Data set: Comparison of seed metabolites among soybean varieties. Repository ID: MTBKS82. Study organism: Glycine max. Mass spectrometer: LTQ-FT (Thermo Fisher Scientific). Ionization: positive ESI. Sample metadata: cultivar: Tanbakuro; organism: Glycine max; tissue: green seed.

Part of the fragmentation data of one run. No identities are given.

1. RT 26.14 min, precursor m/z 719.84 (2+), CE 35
270.85 6
331.03 17
649.06 4
829.30 21
975.07 100
976.10 21
1107.05 57
1108.00 12

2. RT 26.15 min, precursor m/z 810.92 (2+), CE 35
666.08 21
679.83 45
680.59 48
722.42 15
723.07 17
727.49 9
736.41 100
737.18 87
788.08 21
793.20 10
1065.60 13
1164.59 23
1165.60 20
1221.57 12

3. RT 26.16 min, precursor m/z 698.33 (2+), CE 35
516.79 31
573.52 60
583.37 29
598.64 29
664.99 34
679.35 37
681.77 28
814.16 63
827.23 36
974.77 100
976.10 75
1072.50 31
1107.61 46
1108.56 45

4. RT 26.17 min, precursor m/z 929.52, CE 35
365.42 7
405.33 19
423.35 100
424.34 13
441.31 26
442.45 5
555.22 5
581.47 63
582.57 10
599.23 73
600.34 4
748.50 8

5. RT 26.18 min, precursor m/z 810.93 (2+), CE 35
666.07 15
680.03 54
681.10 10
722.63 17
736.65 100
737.43 14
738.05 6
788.09 17
793.22 8
1065.47 8
1164.58 16
1165.57 12
1221.58 9
1222.58 8

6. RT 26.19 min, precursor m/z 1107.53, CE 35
587.18 7
588.21 5
605.13 7
701.34 5
719.27 8
736.16 6
930.20 5
932.26 14
958.22 100
959.39 23
976.19 39
977.29 9
1089.36 19
1090.47 6

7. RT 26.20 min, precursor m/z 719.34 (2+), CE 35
271.04 15
330.78 18
473.39 13
629.92 7
677.70 8
702.30 12
829.26 23
961.03 12
975.02 100
975.83 26
976.44 25
1071.31 8
1107.08 36
1108.06 18

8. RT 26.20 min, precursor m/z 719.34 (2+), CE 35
331.02 13
375.49 9
393.32 12
431.53 11
437.21 9
458.83 20
557.01 10
576.63 20
620.25 17
829.15 39
961.24 16
974.56 32
975.26 100
1107.11 38

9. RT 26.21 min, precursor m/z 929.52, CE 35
365.37 11
403.45 5
405.44 13
423.40 100
424.55 10
441.35 42
555.32 5
580.75 9
581.40 82
582.44 9
599.36 91
600.35 8
616.89 7
749.06 10

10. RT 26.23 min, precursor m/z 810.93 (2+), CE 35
666.14 29
680.12 100
681.07 17
722.47 16
723.10 13
736.50 96
737.13 78
788.17 33
789.17 10
793.62 14
1065.52 12
1164.56 32
1165.63 20
1221.57 14

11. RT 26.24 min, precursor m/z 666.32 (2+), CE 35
246.85 19
406.25 17
415.13 44
502.95 42
565.22 25
593.13 100
813.08 15
829.14 15
847.22 56
848.21 22
939.09 81
940.13 17
1023.01 19
1084.92 45

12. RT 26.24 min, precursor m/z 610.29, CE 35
195.15 16
236.15 7
365.23 12
366.19 4
368.22 10
395.28 5
397.22 100
398.28 26
436.26 16
448.27 93
449.38 23
577.31 22
578.33 7

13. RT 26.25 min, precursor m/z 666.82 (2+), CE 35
247.00 10
415.25 13
503.19 42
511.78 10
584.71 10
593.14 100
829.42 9
847.23 29
848.26 11
939.07 30
940.20 21
1023.07 17
1084.98 31
1086.04 19

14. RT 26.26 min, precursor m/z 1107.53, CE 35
488.52 6
587.14 12
588.20 9
702.32 6
719.35 6
750.52 9
932.34 11
958.34 100
959.31 61
976.28 42
977.29 7
1051.86 9
1089.43 30
1090.42 15

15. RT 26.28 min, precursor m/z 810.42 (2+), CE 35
666.08 23
680.12 93
681.08 17
722.54 21
736.40 100
737.02 65
737.64 23
787.88 11
788.61 21
793.71 14
1065.50 11
1164.55 29
1165.62 18
1221.62 13

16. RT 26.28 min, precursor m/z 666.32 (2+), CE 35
246.92 31
373.21 20
415.16 21
497.11 23
502.79 52
503.68 20
511.87 29
593.14 100
846.80 33
847.42 48
939.13 65
959.06 23
1022.97 60
1084.94 34

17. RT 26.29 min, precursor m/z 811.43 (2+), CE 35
665.81 6
666.57 12
680.02 58
681.04 12
722.68 16
736.63 100
737.52 21
787.89 10
788.70 8
793.24 6
1065.60 8
1164.57 18
1165.66 14
1221.64 7

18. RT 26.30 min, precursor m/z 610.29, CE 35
195.15 16
236.17 6
365.27 12
366.28 4
368.22 10
396.57 11
397.28 94
398.29 21
436.24 12
448.22 100
449.25 26
577.32 25
578.42 8

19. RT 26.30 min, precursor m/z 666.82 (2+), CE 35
415.08 31
470.27 34
503.25 76
593.08 79
593.83 27
615.30 30
813.10 23
847.20 46
848.11 45
939.06 100
940.05 30
1023.06 29
1085.02 75
1086.09 46

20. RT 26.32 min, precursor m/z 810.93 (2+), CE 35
666.12 33
680.11 85
681.04 21
722.44 12
723.16 10
727.87 10
736.36 98
737.14 100
788.12 32
793.27 14
1065.54 16
1164.59 33
1165.56 18
1221.64 14

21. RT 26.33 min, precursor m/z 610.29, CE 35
195.07 14
236.19 8
365.16 13
368.25 11
396.52 11
397.31 96
398.39 26
436.24 12
437.34 4
448.27 100
449.29 23
450.38 5
577.31 22
578.44 10

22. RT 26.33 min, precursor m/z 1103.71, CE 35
339.32 8
485.36 8
486.33 12
607.39 11
647.40 23
665.33 100
666.36 41
667.50 10
834.38 8
892.67 16
1043.42 33
1044.51 23
1083.71 20
1084.64 11

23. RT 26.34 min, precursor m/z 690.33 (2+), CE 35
375.29 43
448.03 49
549.32 86
614.28 54
625.07 41
632.93 80
670.74 58
878.52 68
893.91 48
895.01 67
959.23 43
971.40 87
1071.19 100
1091.04 49

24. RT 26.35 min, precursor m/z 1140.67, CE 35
1010.51 6
1081.63 100
1082.67 52
1083.73 20
1121.70 36
1122.74 23
1123.66 5
1124.79 6

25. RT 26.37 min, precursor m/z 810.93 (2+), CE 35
666.09 16
680.10 62
681.11 11
722.43 9
723.12 8
736.64 100
737.60 21
788.07 15
788.90 6
793.55 8
1065.55 7
1164.54 19
1165.59 12
1221.67 9

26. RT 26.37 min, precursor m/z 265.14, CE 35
247.07 100

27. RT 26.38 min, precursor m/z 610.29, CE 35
195.12 17
236.20 9
365.32 12
366.28 5
368.28 11
396.50 12
397.32 100
398.29 26
436.23 16
448.24 96
449.30 30
450.36 4
577.28 23
578.42 7

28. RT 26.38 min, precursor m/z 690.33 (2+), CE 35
439.58 43
493.04 47
543.33 40
590.54 32
614.74 34
637.97 31
656.79 37
813.16 54
876.89 58
894.82 46
945.33 29
959.15 100
1071.09 52
1091.22 67

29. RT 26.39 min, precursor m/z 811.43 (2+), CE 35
666.16 17
680.09 55
681.05 11
722.60 14
727.74 5
736.65 100
737.59 17
787.84 8
788.45 10
793.40 10
1065.60 8
1164.49 17
1165.53 12
1221.63 9

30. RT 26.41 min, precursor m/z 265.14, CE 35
247.13 100
